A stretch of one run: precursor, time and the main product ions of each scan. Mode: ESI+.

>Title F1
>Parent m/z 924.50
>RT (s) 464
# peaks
- 920.5407	37
- 919.5704	41
- 919.4584	65
- 917.7919	55
- 917.4489	58
- 914.4587	41
- 912.1902	50
- 911.4293	55
- 910.4520	57
- 909.0052	41
- 908.5064	78
- 907.2751	55
- 906.5077	100
- 906.2333	39
- 905.5189	87
- 904.4425	55
- 902.5150	40
- 289.9307	48
END

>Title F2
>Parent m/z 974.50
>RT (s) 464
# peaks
- 974.5103	35
- 972.5491	100
- 971.5552	79
- 968.8469	30
- 968.5232	25
- 968.2047	36
- 967.8638	22
- 967.5410	49
- 967.1752	34
- 961.5259	58
- 960.5640	24
- 959.5322	34
- 955.1888	24
- 954.5162	27
- 954.1861	67
- 953.8471	67
- 953.5206	52
- 949.5771	24
END

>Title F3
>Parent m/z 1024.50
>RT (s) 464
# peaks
- 1022.5168	19
- 1021.5183	54
- 1020.8522	3
- 1020.5145	100
- 1005.5364	7
- 1003.5421	7
END

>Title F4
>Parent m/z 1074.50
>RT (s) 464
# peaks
- 1072.5925	47
- 1070.6310	28
- 1064.4841	50
- 1061.6600	30
- 1059.4833	75
- 1059.1802	28
- 1058.8387	34
- 1058.4727	100
- 1057.6552	25
- 1057.3937	28
- 1056.6100	43
- 1056.4866	38
- 1055.5790	29
- 1052.5355	28
- 1050.8115	40
- 870.3359	37
- 869.3308	45
- 740.2721	67
END

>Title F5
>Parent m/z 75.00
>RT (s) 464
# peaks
- 72.0836	8
- 69.0441	26
- 61.0356	14
- 60.0460	13
- 59.0506	100
- 58.0666	4
- 53.0386	5
- 53.0011	11
END

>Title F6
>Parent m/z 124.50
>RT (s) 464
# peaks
- 121.0293	13
- 119.0895	7
- 118.0861	100
- 114.0647	6
- 106.0645	20
- 93.0563	8
- 91.0514	7
- 84.0782	7
- 79.0537	10
- 77.0375	19
- 73.0640	19
- 72.0805	7
- 70.0638	10
- 65.0372	11
- 59.0710	22
- 59.0479	16
- 58.0643	57
- 56.0477	6
END

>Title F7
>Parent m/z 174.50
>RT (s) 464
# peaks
- 170.0982	24
- 163.0416	53
- 162.1145	100
- 160.0919	25
- 157.0954	28
- 156.0929	26
- 149.0236	91
- 147.0572	30
- 135.0466	75
- 134.0652	33
- 133.0641	41
- 120.0809	30
- 119.0398	35
- 117.0646	26
- 105.0697	32
- 105.0326	25
- 91.0521	24
- 73.0652	29
END

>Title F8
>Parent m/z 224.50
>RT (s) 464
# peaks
- 220.1794	15
- 217.1609	20
- 216.1591	100
- 206.1647	6
- 205.1590	19
- 188.0718	11
- 177.0552	6
- 165.0550	9
- 160.0889	14
- 149.0230	21
- 147.0550	6
- 135.0622	6
- 134.0607	39
- 119.0499	6
- 101.0759	11
- 100.0751	83
- 93.0688	6
- 70.0637	6
END

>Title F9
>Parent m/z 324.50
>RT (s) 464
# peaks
- 321.1385	46
- 319.1235	72
- 317.1203	75
- 311.2004	81
- 305.1457	90
- 303.1418	100
- 303.0768	39
- 301.1382	100
- 289.1201	85
- 287.1100	55
- 283.1798	66
- 255.1111	40
- 217.1011	38
- 197.9302	36
- 177.1120	56
- 175.0856	47
- 133.0853	40
- 89.0570	43
END

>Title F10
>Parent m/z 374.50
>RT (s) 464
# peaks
- 372.2258	22
- 372.1063	22
- 371.2284	53
- 371.0988	51
- 365.1640	27
- 363.1472	20
- 362.2430	30
- 356.0709	41
- 355.0669	100
- 353.2316	19
- 347.1264	41
- 335.1572	19
- 267.0027	71
- 221.1365	20
- 199.9243	27
- 149.0224	70
- 133.0871	24
- 73.0469	25
END

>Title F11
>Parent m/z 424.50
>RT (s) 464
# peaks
- 419.7628	5
- 417.2643	8
- 416.2601	27
- 415.2574	100
- 411.2299	3
- 409.1870	7
- 401.2521	4
- 371.2284	6
- 327.2102	4
- 265.1653	5
- 221.1412	6
- 177.1130	16
- 133.0862	32
- 89.0600	16
END

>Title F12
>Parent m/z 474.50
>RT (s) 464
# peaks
- 472.2770	8
- 467.1877	6
- 461.2676	3
- 460.2432	5
- 459.2941	5
- 456.2474	8
- 455.2427	32
- 454.2152	31
- 453.2108	100
- 445.1215	6
- 429.0871	6
- 341.0184	9
END

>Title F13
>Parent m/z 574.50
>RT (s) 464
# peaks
- 572.3418	33
- 572.2775	35
- 571.2617	91
- 570.3579	40
- 569.2755	33
- 565.2796	41
- 562.3209	34
- 561.3298	59
- 560.3221	100
- 559.2992	48
- 557.3311	42
- 557.2626	52
- 555.3047	35
- 552.2213	33
- 551.2092	64
- 550.3119	52
- 544.3259	34
- 543.3080	74
END

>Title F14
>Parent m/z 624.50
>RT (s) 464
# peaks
- 622.7745	39
- 615.7881	16
- 615.2851	55
- 614.7840	53
- 605.3033	18
- 604.7971	44
- 604.2942	98
- 603.7949	100
- 575.2987	19
- 574.2949	51
- 562.2499	15
- 544.2424	18
- 445.2527	44
- 431.1592	21
- 403.1642	18
- 302.0999	15
- 284.0883	14
- 120.0802	13
END

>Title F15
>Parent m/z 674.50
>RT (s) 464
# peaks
- 671.3633	26
- 667.8466	18
- 667.4051	47
- 666.3920	40
- 663.3992	21
- 660.7292	18
- 659.3085	21
- 657.3098	22
- 656.2488	17
- 653.2372	27
- 650.8818	17
- 650.3843	21
- 649.3712	23
- 646.3384	39
- 645.3312	100
- 574.3031	34
- 445.2562	31
- 429.0875	19
END

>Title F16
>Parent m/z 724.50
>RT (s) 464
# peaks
- 721.3881	18
- 718.3404	32
- 715.3884	17
- 714.2639	16
- 712.3787	24
- 709.4207	32
- 708.4113	62
- 707.4131	100
- 706.2846	18
- 705.7882	17
- 703.3553	22
- 701.2944	27
- 698.4221	17
- 686.4210	23
- 685.4180	48
- 622.7718	23
- 615.2849	17
- 603.7946	26
END

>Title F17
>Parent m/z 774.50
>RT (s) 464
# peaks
- 770.8595	6
- 770.3605	19
- 769.8560	56
- 769.3536	93
- 768.8535	100
- 767.4247	7
- 766.4014	6
- 765.4195	6
- 761.2720	6
- 759.4298	9
- 758.4098	17
- 758.2355	6
- 753.4129	11
- 751.4142	6
- 645.3329	25
- 574.2949	8
- 445.2499	9
- 289.9270	6
END

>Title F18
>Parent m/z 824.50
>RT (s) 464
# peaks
- 821.4442	30
- 820.7634	29
- 820.4875	43
- 819.4739	39
- 818.4758	100
- 816.4663	44
- 815.2789	34
- 812.4725	29
- 810.4765	49
- 810.3177	41
- 809.8045	32
- 809.4794	46
- 808.4944	66
- 807.4012	29
- 807.3250	39
- 806.8020	43
- 805.3490	29
- 804.4468	31
END

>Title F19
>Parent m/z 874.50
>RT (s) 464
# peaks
- 874.4904	21
- 871.5157	15
- 866.4606	13
- 865.4786	22
- 864.4725	42
- 862.5023	22
- 861.4960	39
- 860.4865	100
- 855.7535	14
- 855.5157	27
- 854.5131	34
- 852.5219	15
- 850.7838	14
- 839.5243	19
- 838.5165	19
- 780.3455	12
- 769.3517	13
- 289.9288	22
END

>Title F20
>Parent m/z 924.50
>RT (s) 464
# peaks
- 920.1965	24
- 919.5797	40
- 919.4896	38
- 918.4713	35
- 916.7659	35
- 916.4698	29
- 915.4612	41
- 912.4243	29
- 908.4818	72
- 908.2681	25
- 907.5570	27
- 907.4787	33
- 906.4945	100
- 905.4830	67
- 904.4746	31
- 903.4837	37
- 902.5148	28
- 289.9328	40
END

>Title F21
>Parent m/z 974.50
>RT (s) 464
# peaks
- 974.4980	16
- 972.5582	62
- 971.5624	100
- 968.1957	23
- 967.8905	17
- 967.5217	33
- 967.1792	21
- 966.8459	19
- 966.1769	18
- 961.5276	48
- 961.1785	28
- 960.8430	19
- 959.5193	16
- 954.8536	18
- 954.5172	28
- 954.1917	34
- 953.8661	30
- 953.5217	34
END

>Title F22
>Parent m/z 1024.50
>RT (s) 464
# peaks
- 1022.5183	20
- 1021.5161	54
- 1020.5137	100
- 1007.5608	3
- 1005.5369	6
- 1003.5551	5
END

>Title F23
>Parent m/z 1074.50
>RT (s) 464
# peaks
- 1072.6345	19
- 1071.6415	20
- 1070.4891	18
- 1069.0869	24
- 1065.5242	26
- 1060.6310	33
- 1060.4998	34
- 1059.4606	34
- 1058.4688	100
- 1056.6143	34
- 1055.3989	22
- 1054.5854	24
- 1052.4915	23
- 926.3406	24
- 870.3315	30
- 869.3352	20
- 741.2908	20
- 740.2780	33
END

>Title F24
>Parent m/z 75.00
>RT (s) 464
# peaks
- 70.0623	4
- 69.0450	27
- 67.0511	6
- 65.0370	4
- 61.0322	23
- 60.0785	5
- 60.0424	8
- 59.0509	100
- 58.0660	4
- 57.0315	5
- 55.0530	4
- 53.0019	16
END

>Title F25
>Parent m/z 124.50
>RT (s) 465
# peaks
- 121.0282	7
- 119.0910	9
- 118.0862	100
- 117.0656	6
- 116.0619	10
- 106.0676	12
- 105.0327	9
- 92.0507	6
- 91.0525	6
- 79.0557	10
- 77.0397	21
- 73.0677	18
- 72.0822	10
- 65.0378	19
- 59.0723	19
- 59.0488	13
- 58.0650	51
- 55.0551	7
END

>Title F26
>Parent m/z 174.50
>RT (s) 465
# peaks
- 170.0976	19
- 163.1235	21
- 163.0389	40
- 162.1133	100
- 159.0723	23
- 157.0954	35
- 149.0224	76
- 147.0550	25
- 135.1006	31
- 135.0425	62
- 133.0646	24
- 129.0705	25
- 118.0864	23
- 111.1163	20
- 105.0338	37
- 103.0391	27
- 91.0549	24
- 77.0396	19
END

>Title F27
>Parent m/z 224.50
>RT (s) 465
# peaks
- 220.1775	15
- 217.1634	12
- 216.1590	100
- 205.1579	19
- 188.0692	13
- 173.0884	7
- 165.0556	7
- 163.0453	7
- 161.0958	7
- 160.0993	7
- 160.0774	6
- 159.0640	8
- 149.0215	29
- 147.0539	7
- 134.0587	42
- 133.0956	7
- 101.0772	6
- 100.0746	87
END

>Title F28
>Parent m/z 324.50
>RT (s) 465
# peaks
- 321.1400	48
- 318.1139	33
- 317.1147	65
- 316.2248	42
- 313.1524	76
- 311.2067	55
- 305.1236	43
- 304.1577	38
- 303.1399	67
- 301.1361	100
- 297.1815	34
- 290.1254	47
- 289.1164	67
- 283.1734	48
- 247.0761	44
- 217.0955	36
- 133.0829	40
- 130.0573	34
END

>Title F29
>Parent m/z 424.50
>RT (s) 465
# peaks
- 419.7584	5
- 417.2510	4
- 416.2567	25
- 415.2537	100
- 410.1244	4
- 409.1798	9
- 371.2289	5
- 327.2025	3
- 315.2518	8
- 298.2440	4
- 297.2418	6
- 221.1338	6
- 203.1263	6
- 185.1160	33
- 177.1110	16
- 134.0876	3
- 133.0843	28
- 89.0576	15
END

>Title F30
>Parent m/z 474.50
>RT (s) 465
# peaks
- 472.2754	10
- 467.1856	9
- 465.1914	3
- 462.2889	3
- 459.2854	4
- 456.2461	8
- 455.2443	30
- 454.2142	27
- 453.2092	100
- 446.1173	3
- 445.1185	6
- 429.0881	5
- 341.0160	6
END

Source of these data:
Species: Homo sapiens
MS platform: TripleTOF 5600+
This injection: clinical group: NASH with hepatocellular carcinoma; method: SWATH positive mode; material: serum
Project: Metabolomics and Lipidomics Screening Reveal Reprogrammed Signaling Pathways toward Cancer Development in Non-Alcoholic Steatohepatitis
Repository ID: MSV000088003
